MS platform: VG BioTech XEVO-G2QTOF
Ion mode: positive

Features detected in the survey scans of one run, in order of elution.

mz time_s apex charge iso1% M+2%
219.174 243 8.9e2 - - -
333.153 243 6.0e2 - - -
219.176 243 5.9e2 - - -
339.108 244 9.3e2 - - -
467.247 244 6.0e2 - - -
592.294 244 5.3e2 - - -
609.291 244 9.5e2 - - -
213.149 244 6.3e2 - - -
467.227 244 9.7e2 - - -
351.108 244 8.0e2 - - -
555.362 244 5.3e2 - - -
592.396 244 5.3e2 - - -
573.374 245 9.6e2 - - -
465.103 245 1.3e3 - - -
311.240 245 9.4e2 - - -
393.316 245 7.7e2 - - -
210.156 245 6.2e2 - - -
395.332 245 1.1e3 1 37 -
311.237 245 9.7e2 1 29 -
173.132 245 7.5e2 - - -
491.303 245 7.1e2 - - -
377.321 245 1.4e3 1 32 -
413.338 245 1.0e3 - - -
555.372 245 8.5e2 - - -
915.502 245 5.9e2 - - -
211.135 245 5.2e2 - - -
753.448 245 7.6e2 - - -
429.337 245 6.3e2 - - -
434.269 245 6.2e2 - - -
591.389 245 1.3e3 - - -
329.248 245 1.1e3 - - -
754.361 245 8.4e2 1 52 -
375.306 245 5.7e2 - - -
411.325 245 1.1e3 - - -
372.209 245 9.0e2 - - -
753.440 245 8.6e2 1 47 -
325.111 245 6.4e2 - - -
574.384 245 5.3e2 1 56 -
753.332 245 9.5e2 - - -
137.096 245 5.1e2 - - -
783.409 246 6.1e2 1 53 -
609.284 246 5.1e2 - - -
603.355 246 1.6e3 - - -
621.373 246 1.1e3 1 52 18
434.276 246 6.4e2 - - -
476.190 246 1.2e3 1 29 -
413.343 246 9.4e2 - - -
301.179 246 7.9e2 - - -
611.175 246 5.8e2 - - -
327.232 246 8.2e2 - - -
182.190 246 7.9e2 - - -
933.516 246 5.2e2 - - -
441.299 246 1.6e3 1 34 -
235.131 246 6.1e2 - - -
345.238 246 5.4e2 - - -
754.344 246 1.3e3 1 66 -
621.364 246 1.2e3 - - -
423.290 246 1.0e3 1 28 -
783.434 246 6.0e2 - - -
591.390 246 1.1e3 1 30 -
405.279 246 7.3e2 - - -
604.361 246 5.3e2 - - -
933.268 246 1.3e3 1 36 -
591.402 246 6.8e2 - - -
934.262 246 5.4e2 - - -
253.144 247 9.5e2 - - -
945.467 247 6.4e2 - - -
555.364 247 5.8e2 - - -
753.321 247 8.7e2 - - -
608.282 247 1.1e3 - - -
303.049 247 1.0e3 - - -
609.293 247 5.6e2 - - -
329.254 247 5.2e2 - - -
207.138 247 9.6e2 - - -
327.229 247 5.8e2 - - -
933.253 247 6.4e2 - - -
253.139 247 5.8e2 - - -
714.280 248 5.7e2 - - -
592.288 248 7.8e2 - - -
319.189 248 5.3e2 - - -
133.101 248 1.1e3 - - -
933.273 248 6.9e2 - - -
590.278 248 9.5e2 - - -
201.164 249 5.7e2 - - -
541.202 249 5.0e2 - - -
450.117 249 6.4e2 - - -
487.268 249 5.2e2 - - -
175.148 249 1.3e3 1 20 -
197.117 249 1.2e3 - - -
219.173 249 6.4e2 - - -
625.308 249 8.5e2 - - -
339.104 249 8.1e2 - - -
193.160 249 7.7e2 - - -
467.231 249 6.7e2 - - -
422.200 250 1.1e3 - - -
476.193 250 1.2e3 - - -
592.294 250 1.3e3 - - -
467.239 250 5.0e2 - - -
422.194 250 7.5e2 - - -
213.185 251 8.4e2 - - -
598.177 251 9.8e2 1 24 -
169.086 251 6.9e2 - - -
588.260 251 6.9e2 1 57 -
355.637 252 5.4e2 2 44 -
372.211 252 6.3e2 - - -
364.151 252 9.9e2 2 36 -
289.059 252 1.3e3 - - -
592.299 252 7.1e2 - - -
684.261 252 5.6e2 1 70 -
372.204 253 5.5e2 - - -
505.265 253 5.1e2 - - -
607.285 253 7.3e2 - - -
607.272 253 5.6e2 - - -
253.176 253 5.1e2 - - -
207.138 253 6.5e2 - - -
680.260 253 5.6e2 - - -
610.287 253 6.9e2 - - -
451.103 254 5.6e2 - - -
210.158 254 5.3e2 - - -
609.293 254 1.4e3 - - -
295.101 254 6.4e2 - - -
626.293 254 8.4e2 1 30 -
219.174 254 6.0e2 - - -
414.233 254 1.3e3 - - -
435.162 254 1.2e3 - - -
442.262 254 1.1e3 - - -
185.083 254 6.7e2 - - -
626.300 254 5.9e2 - - -
207.135 254 5.7e2 - - -
318.071 254 5.1e2 - - -
519.254 254 7.4e2 - - -
501.245 255 6.9e2 - - -
289.178 255 5.6e2 - - -
167.073 255 6.7e2 - - -
610.301 255 6.2e2 - - -
590.269 255 8.1e2 - - -
193.155 255 5.1e2 - - -
442.271 255 8.8e2 - - -
599.211 255 6.4e2 - - -
339.105 255 6.5e2 - - -
309.221 256 1.4e3 - - -
639.378 256 6.3e2 - - -
133.101 256 5.0e2 - - -
251.182 256 7.2e2 - - -
784.422 256 7.1e2 1 31 -
765.405 256 6.9e2 - - -
424.292 256 1.5e3 - - -
207.138 256 7.4e2 - - -
654.253 256 6.8e2 - - -
501.248 256 6.4e2 - - -
299.236 256 8.0e2 - - -
251.178 256 6.1e2 - - -
1149.535 256 5.9e2 1 65 -
135.117 256 5.2e2 - - -
337.091 256 5.1e2 - - -
622.367 256 1.6e3 - - -
374.225 256 8.4e2 - - -
175.147 256 6.6e2 - - -
665.207 256 9.5e2 - - -
312.122 256 5.8e2 - - -
585.343 256 1.6e3 - - -
219.175 256 8.0e2 - - -
406.280 256 7.6e2 - - -
784.404 256 6.0e2 - - -
437.269 257 7.1e2 1 38 -
654.259 257 6.6e2 - - -
586.341 257 7.1e2 - - -
672.271 257 6.4e2 - - -
606.281 257 5.7e2 - - -
729.304 257 5.3e2 - - -
381.136 257 5.2e2 - - -
193.159 257 1.3e3 - - -
626.300 257 5.8e2 - - -
167.070 257 1.4e3 - - -
596.169 257 7.9e2 - - -
594.303 257 9.8e2 - - -
510.212 257 1.6e3 1 32 -
565.207 257 5.8e2 - - -
210.158 257 1.4e3 - - -
503.251 257 7.0e2 - - -
314.141 257 6.4e2 - - -
565.218 257 5.1e2 - - -
287.127 258 8.2e2 - - -
485.247 258 7.7e2 - - -
437.260 258 4.9e2 - - -
151.112 258 6.0e2 - - -
528.222 258 1.5e3 - - -
783.429 258 6.1e2 - - -
372.210 258 1.2e3 - - -
528.230 258 9.5e2 - - -
611.306 258 1.3e3 - - -
503.259 258 1.1e3 - - -
225.151 258 5.3e2 - - -
529.225 258 5.2e2 - - -
485.254 259 1.1e3 - - -
339.108 259 9.0e2 - - -
609.305 259 7.5e2 - - -
390.285 259 6.5e2 - - -
526.201 259 5.1e2 - - -
406.204 259 8.2e2 - - -
235.170 259 5.6e2 - - -
590.276 259 5.4e2 - - -
254.154 259 1.1e3 - - -
526.212 259 8.7e2 - - -
607.267 259 7.9e2 - - -
207.065 259 6.2e2 - - -
267.173 259 1.2e3 1 21 -
612.306 259 6.4e2 - - -
253.181 259 8.1e2 - - -
236.143 259 1.1e3 - - -
485.251 259 1.0e3 1 29 -
593.287 259 7.4e2 - - -
526.207 260 6.9e2 - - -
303.123 260 1.4e3 - - -
401.158 260 1.3e3 1 28 -
285.182 260 6.8e2 - - -
471.280 260 5.9e2 - - -
205.087 260 5.8e2 - - -
467.242 260 8.8e2 - - -
435.251 260 8.5e2 1 45 -
239.180 260 6.6e2 - - -
633.329 260 5.6e2 - - -
453.263 260 1.3e3 - - -
422.200 260 5.0e2 - - -
622.269 260 7.4e2 - - -
267.176 260 7.6e2 - - -
205.085 260 5.7e2 - - -
641.279 261 5.0e2 - - -
475.218 261 1.4e3 1 20 -
621.369 261 1.2e3 - - -
714.277 261 6.2e2 - - -
327.228 261 1.1e3 - - -
622.366 261 6.5e2 - - -
807.425 261 6.0e2 - - -
345.243 261 1.1e3 - - -
585.347 261 6.6e2 - - -
645.371 261 5.2e2 - - -
567.226 261 5.1e2 - - -
327.232 261 1.6e3 - - -
405.279 261 1.4e3 1 33 -
604.353 261 1.1e3 - - -
592.215 261 7.0e2 - - -
459.311 262 1.1e3 - - -
409.162 262 6.1e2 - - -
469.258 262 1.0e3 - - -
219.174 262 8.8e2 - - -
934.270 262 8.7e2 1 38 -
825.415 262 7.3e2 - - -
988.510 262 5.5e2 - - -
201.162 262 5.2e2 - - -
449.103 262 5.1e2 - - -
640.279 262 8.4e2 1 39 -
187.060 262 6.8e2 - - -
825.427 262 1.1e3 1 49 -
339.107 262 1.0e3 - - -
604.367 262 9.4e2 - - -
576.274 262 5.0e2 - - -
807.413 262 7.7e2 - - -
409.158 262 6.1e2 - - -
287.056 262 1.1e3 1 18 -
192.145 262 1.1e3 - - -
345.135 262 7.2e2 - - -
367.120 262 5.4e2 - - -
169.085 262 1.6e3 - - -
213.185 262 1.5e3 - - -
137.095 262 1.4e3 - - -
205.071 262 9.2e2 - - -
963.274 262 8.7e2 - - -
210.156 262 8.5e2 - - -
564.196 262 7.1e2 - - -
149.132 262 5.3e2 - - -
309.220 263 7.8e2 - - -
404.189 263 5.9e2 - - -
449.110 263 5.9e2 - - -
405.123 263 7.7e2 - - -
409.167 263 7.2e2 - - -
127.039 263 6.3e2 - - -
592.206 263 1.4e3 - - -
305.247 263 7.4e2 - - -
1005.486 263 7.3e2 - - -
173.131 263 6.6e2 - - -
526.207 263 6.2e2 1 40 -
195.064 263 5.4e2 - - -
989.492 263 5.2e2 - - -
416.262 263 1.0e3 - - -
609.290 263 7.1e2 - - -
464.209 263 6.1e2 - - -
327.226 263 8.5e2 - - -
609.298 263 7.0e2 - - -
592.303 263 1.4e3 - - -
585.237 263 1.0e3 - - -
475.215 263 8.7e2 - - -
405.130 263 6.9e2 - - -
610.314 263 6.0e2 - - -
487.263 263 5.3e2 - - -
469.252 263 6.7e2 1 38 -
610.286 263 6.3e2 - - -
642.293 263 5.1e2 - - -
593.289 264 6.5e2 - - -
287.052 264 7.6e2 - - -
267.175 264 7.1e2 - - -
239.179 264 1.1e3 - - -
285.182 264 6.4e2 - - -
483.237 264 9.0e2 - - -
625.280 264 7.0e2 - - -
257.189 264 1.1e3 - - -
475.223 264 5.9e2 - - -
201.164 264 5.6e2 - - -
199.060 264 5.6e2 - - -
285.185 265 6.5e2 1 31 -
633.333 265 5.4e2 - - -
576.277 265 5.8e2 - - -
738.343 265 7.4e2 - - -
642.290 265 5.5e2 - - -
441.298 265 9.3e2 - - -
235.167 265 5.0e2 - - -
622.266 265 6.1e2 - - -
753.325 265 7.1e2 - - -
590.286 265 6.1e2 - - -
475.217 266 5.6e2 - - -
628.314 266 5.1e2 - - -
368.162 266 5.5e2 2 33 -
441.297 266 1.2e3 - - -
738.355 266 8.3e2 - - -
640.272 266 6.8e2 - - -
576.271 266 5.2e2 - - -
251.126 266 6.3e2 - - -
416.262 266 6.3e2 - - -
603.352 266 5.8e2 - - -
375.237 266 6.5e2 - - -
409.160 266 9.7e2 - - -
640.284 267 8.7e2 - - -
416.267 267 5.5e2 - - -
621.366 267 5.2e2 - - -
625.288 267 6.7e2 - - -
843.446 267 6.5e2 - - -
207.136 267 5.5e2 - - -
604.261 267 1.4e3 1 29 -
622.270 267 7.9e2 - - -
588.268 267 5.2e2 1 40 -
935.270 267 9.3e2 - - -
1169.397 267 5.0e2 1 62 -
588.260 267 5.3e2 - - -
327.231 267 5.3e2 - - -
611.312 268 5.7e2 - - -
414.189 268 5.6e2 - - -
457.303 268 5.2e2 - - -
207.138 268 7.2e2 - - -
594.306 268 8.2e2 - - -
626.289 268 1.0e3 - - -
590.273 268 7.2e2 - - -
934.283 268 1.4e3 - - -
416.263 268 6.2e2 - - -
640.289 268 6.0e2 - - -
457.294 268 5.3e2 - - -
549.224 268 5.0e2 1 47 -
439.286 269 7.6e2 1 40 -
622.264 269 6.9e2 - - -
711.259 269 6.7e2 - - -
421.271 269 6.5e2 - - -
583.221 269 7.5e2 - - -
711.273 269 9.9e2 - - -
371.210 269 8.3e2 - - -
609.283 269 6.8e2 - - -
416.268 269 5.4e2 - - -
339.109 269 9.5e2 - - -
689.348 269 6.5e2 1 28 -
225.149 269 5.9e2 - - -
303.232 269 7.1e2 - - -
441.292 269 5.3e2 - - -
457.296 270 7.4e2 1 26 36
622.257 270 5.6e2 - - -
640.278 270 5.5e2 - - -
371.204 270 7.1e2 - - -
192.146 270 6.2e2 - - -
622.275 270 9.4e2 1 34 -
583.222 270 7.3e2 - - -
574.284 270 6.0e2 - - -
158.002 270 4.9e2 - - -
137.096 270 8.4e2 - - -
485.255 270 5.3e2 - - -
460.223 270 6.8e2 - - -
441.300 270 6.8e2 - - -
591.279 270 8.0e2 - - -
201.164 270 6.0e2 - - -
621.277 270 8.9e2 - - -
457.289 270 5.1e2 - - -
711.266 271 5.1e2 - - -
469.258 271 5.0e2 - - -
460.232 271 7.2e2 - - -
564.306 271 5.9e2 - - -
459.308 271 5.2e2 - - -
577.303 271 1.6e3 - - -
111.019 271 6.4e2 - - -
622.278 271 7.6e2 - - -
173.131 271 5.0e2 - - -
578.302 272 7.0e2 - - -
423.288 272 6.4e2 - - -
135.116 272 1.2e3 - - -
411.177 272 8.4e2 - - -
